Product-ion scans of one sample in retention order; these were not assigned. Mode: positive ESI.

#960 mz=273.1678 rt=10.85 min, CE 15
{"x": [119.083,134.093,158.100,168.081,172.112,173.097,179.088,180.084,199.032,205.062,215.154,218.192,273.164,273.171], "ab": [393,767,1000,442,389,697,860,790,558,535,511,349,823,846]}

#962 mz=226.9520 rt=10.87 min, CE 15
{"x": [127.873,131.061,133.045,146.932,155.867,169.205,171.070,171.179,172.102,178.205,183.192,184.848,201.060,205.076], "ab": [550,537,688,450,375,513,425,1000,400,725,750,550,425,413]}

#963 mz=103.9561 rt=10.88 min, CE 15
{"x": [102.266], "ab": [1000]}

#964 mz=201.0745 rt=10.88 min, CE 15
{"x": [110.086,120.080,122.071,122.075,148.085,159.080,161.097,174.113,186.108,196.220], "ab": [567,1000,465,440,432,406,431,838,865,595]}

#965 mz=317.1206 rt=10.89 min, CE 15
{"x": [103.982,120.077,143.073,170.005,184.889,231.091,239.088,249.029,288.078,294.175,309.743,313.898,317.117,317.125], "ab": [205,121,103,144,296,133,247,127,151,139,374,96,340,1000]}

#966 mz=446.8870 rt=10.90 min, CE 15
{"x": [101.927,106.948,106.951,157.989,158.966,184.888,200.930,200.950,252.890,309.087,341.155,359.987,360.291,411.704], "ab": [437,398,1000,721,495,582,832,416,832,416,527,416,776,998]}

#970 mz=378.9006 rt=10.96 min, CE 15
{"x": [163.124,184.892,246.070,274.984,283.166,304.058,309.893,310.220,338.240,339.236,353.919,362.960,367.990,368.402], "ab": [364,545,432,727,682,545,409,386,409,909,455,1000,727,591]}

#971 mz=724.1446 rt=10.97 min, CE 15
{"x": [302.907,316.763,374.319,377.225,403.429,422.931,458.867,527.869,630.841,643.346,649.871,665.987,690.339,724.137], "ab": [506,391,345,356,437,379,414,655,448,402,333,471,356,1000]}

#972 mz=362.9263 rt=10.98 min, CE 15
{"x": [136.078,206.900,212.120,239.128,239.166,241.101,257.117,271.801,279.122,294.168,303.163,323.123,334.168], "ab": [1000,581,516,709,677,452,613,548,936,581,452,645,548]}

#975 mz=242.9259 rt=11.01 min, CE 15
{"x": [136.092,147.093,148.087,158.096,171.088,184.083,185.109,189.086,193.098,202.140,203.107,203.170,228.152,230.103], "ab": [407,352,315,444,704,389,1000,333,352,778,444,389,479,352]}

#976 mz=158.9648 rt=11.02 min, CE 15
{"x": [116.059,121.020,122.085,128.949,143.071,144.077], "ab": [410,1000,539,795,487,872]}

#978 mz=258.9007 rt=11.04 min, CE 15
{"x": [107.063,117.072,146.070,150.092,169.092,173.122,188.120,189.156,200.866,201.030,201.138,202.137,203.158,217.131], "ab": [949,608,665,564,564,820,692,795,692,949,590,743,949,1000]}

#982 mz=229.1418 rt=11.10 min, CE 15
{"x": [103.053,121.076,133.063,144.081,148.089,157.072,160.111,174.099,175.114,176.124,211.093,212.241,229.140,229.145], "ab": [795,1000,545,477,568,432,451,432,500,477,545,682,757,570]}

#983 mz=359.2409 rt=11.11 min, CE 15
{"x": [124.115,188.912,201.130,267.778,274.952,317.150,332.114,355.290,359.240], "ab": [58,105,100,38,48,38,88,98,1000]}

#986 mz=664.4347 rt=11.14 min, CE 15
{"x": [122.924,146.167,252.798,277.329,420.437,442.333,450.469,464.239,511.527,524.847,573.426,611.533,633.809,664.431], "ab": [206,152,152,152,152,149,176,186,172,155,172,176,176,1000]}

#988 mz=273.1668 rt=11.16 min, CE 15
{"x": [106.063,120.100,158.102,162.102,165.071,169.064,175.120,202.102,214.075,230.141,235.129,237.109,259.132,273.170], "ab": [269,269,260,231,192,510,500,173,298,183,558,212,192,1000]}

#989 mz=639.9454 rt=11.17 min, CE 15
{"x": [107.956,158.963,194.958,200.864,231.097,255.234,256.860,283.263,311.298,560.132,600.401,603.406,618.850,631.775], "ab": [314,736,375,306,472,528,319,1000,444,528,569,361,319,431]}

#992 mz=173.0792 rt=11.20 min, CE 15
{"x": [114.859,117.039,120.080,121.856,122.056,125.067,139.845,147.969,148.916,156.083,160.112,161.092,169.026,171.078], "ab": [475,390,775,746,407,458,356,712,1000,898,864,407,491,424]}

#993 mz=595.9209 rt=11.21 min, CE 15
{"x": [114.894,122.925,141.859,217.746,268.850,292.695,301.213,321.236,341.754,358.312,422.204,512.546,568.798,573.198], "ab": [474,710,1000,408,408,684,421,395,487,382,382,790,605,408]}

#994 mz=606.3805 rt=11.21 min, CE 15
{"x": [114.894,143.923,167.972,226.182,254.942,267.001,335.928,368.838,376.797,387.844,408.129,454.490,573.839,606.381], "ab": [820,556,622,1000,489,556,778,533,533,622,489,578,645,755]}

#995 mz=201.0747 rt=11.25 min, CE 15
{"x": [132.056,132.083,144.085,171.103,176.068,183.064], "ab": [735,1000,484,613,613,638]}

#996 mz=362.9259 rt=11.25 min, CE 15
{"x": [116.049,137.146,230.070,285.888,307.115,325.985,350.396], "ab": [618,1000,706,765,559,441,882]}

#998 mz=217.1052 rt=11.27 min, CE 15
{"x": [116.061,141.069,146.096,147.951,150.100,154.020,160.139,162.112,164.904,180.028,198.113,201.790,206.975,217.107], "ab": [643,732,500,862,661,809,1000,929,607,554,750,589,660,661]}

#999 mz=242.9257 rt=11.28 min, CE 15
{"x": [124.086,124.090,125.072,147.117,157.092,169.072,172.112,174.907,200.119,201.137,213.050,216.120,217.801,238.024], "ab": [1000,353,325,360,462,531,531,428,308,565,497,582,325,668]}

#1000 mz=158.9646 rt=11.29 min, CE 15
{"x": [111.078,135.094,143.070,143.079,144.080,157.089], "ab": [423,302,222,1000,238,460]}

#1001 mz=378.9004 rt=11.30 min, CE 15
{"x": [161.119,168.076,218.154,233.815,234.116,236.220,247.057,265.136,266.922,316.166,345.173,357.163,365.449], "ab": [800,500,350,850,600,450,500,500,675,400,400,475,1000]}

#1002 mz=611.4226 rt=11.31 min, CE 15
{"x": [122.925,149.045,158.968,266.999,282.957,319.029,355.076,356.070,357.077,416.063,426.892,503.144,611.416,611.427], "ab": [252,123,111,163,123,132,123,114,143,148,126,129,1000,561]}

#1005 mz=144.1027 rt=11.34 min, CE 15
{"x": [100.064,103.957,115.055,115.061,144.100], "ab": [491,557,539,1000,589]}

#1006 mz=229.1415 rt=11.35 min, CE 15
{"x": [123.092,133.084,146.097,147.033,148.086,159.053,162.110,174.129,189.027,190.080,190.097,190.109,190.119,229.142], "ab": [393,339,322,1000,536,411,322,679,339,482,768,357,804,412]}

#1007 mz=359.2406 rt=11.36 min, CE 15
{"x": [121.078,133.064,158.967,164.115,176.004,216.833,240.265,268.299,313.204,314.376,340.353,344.855,359.240], "ab": [52,37,52,36,57,33,31,39,35,44,41,57,1000]}

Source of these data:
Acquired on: Waters SYNAPT G2-S
